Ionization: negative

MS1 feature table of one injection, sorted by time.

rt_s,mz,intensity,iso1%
192,833.232,5.4e1,-
192,109.029,4.6e1,-
192,108.021,3.8e1,-
192,401.987,3.6e1,-
192,609.085,2.1e1,-
193,571.135,2.6e1,-
193,115.042,5.1e0,-
193,209.047,5.5e1,-
193,516.026,2.7e1,-
193,608.160,2.1e1,-
193,163.043,1.9e1,-
193,613.173,1.9e1,-
194,223.061,2.1e1,-
194,206.976,1.7e1,-
194,611.143,1.5e1,-
194,229.019,7.1e0,-
194,152.892,5.1e0,-
194,119.050,1.3e1,-
195,134.865,7.1e0,-
196,514.157,5.2e1,-
196,648.216,8.1e0,-
197,387.125,1.6e1,-
198,766.139,5.0e1,-
198,767.157,2.9e1,-
198,831.153,1.0e1,-
198,118.989,5.1e0,-
198,454.056,3.0e0,-
199,115.922,1.0e1,-
199,345.117,6.1e0,-
199,103.921,1.2e1,-
199,152.908,5.1e0,-
200,102.947,1.6e1,-
200,345.071,3.6e0,-
201,784.145,4.3e1,-
201,784.154,5.3e1,-
201,137.009,4.8e1,-
202,534.072,3.7e1,-
202,589.024,2.8e1,-
202,560.084,2.2e1,-
203,644.991,3.1e1,-
203,116.930,2.6e1,-
203,226.877,2.5e1,-
203,1137.105,4.1e1,-
203,733.038,9.1e0,-
204,862.218,4.8e1,-
204,1092.052,4.3e1,-
204,963.135,3.2e1,-
204,448.564,2.8e1,-
204,1094.038,2.2e1,-
204,920.095,4.3e1,-
204,345.915,3.4e1,-
204,547.978,3.1e1,-
204,929.109,2.1e1,-
205,1399.097,4.8e1,-
205,951.030,4.8e1,-
205,597.943,3.9e1,-
205,499.959,2.9e1,-
205,1161.281,2.2e1,-
206,538.201,2.7e1,-
206,541.980,2.6e1,-
206,785.161,1.6e1,-
207,285.060,3.8e1,-
207,164.050,1.6e1,-
207,387.133,1.8e1,-
208,478.078,2.4e1,-
208,460.093,2.1e1,-
208,115.916,8.1e0,-
209,183.016,1.7e1,-
209,837.054,8.1e0,-
209,463.044,2.4e1,-
209,152.900,1.1e1,-
209,161.043,9.8e0,-
209,499.972,8.1e0,-
210,102.947,1.7e1,-
210,784.137,4.8e1,-
211,160.038,4.9e1,-
211,103.921,1.7e1,-
212,485.015,5.1e0,-
213,771.210,2.7e1,-
213,134.992,6.1e0,-
213,135.044,2.3e1,-
213,399.092,2.1e1,-
213,681.229,2.1e1,-
213,611.162,1.7e1,-
213,626.138,1.3e1,-
213,115.923,7.1e0,-
214,623.200,1.2e1,-
214,680.217,5.4e1,-
214,191.037,5.1e1,-
214,509.027,6.1e0,-
215,523.069,4.5e1,-
215,178.980,6.8e0,-
215,151.043,6.8e0,-
215,121.033,5.1e0,-
216,175.056,1.5e1,-
216,337.104,2.7e1,-
216,610.154,1.7e1,-
217,497.126,4.2e1,-
217,102.948,2.0e1,-
217,118.990,7.1e0,-
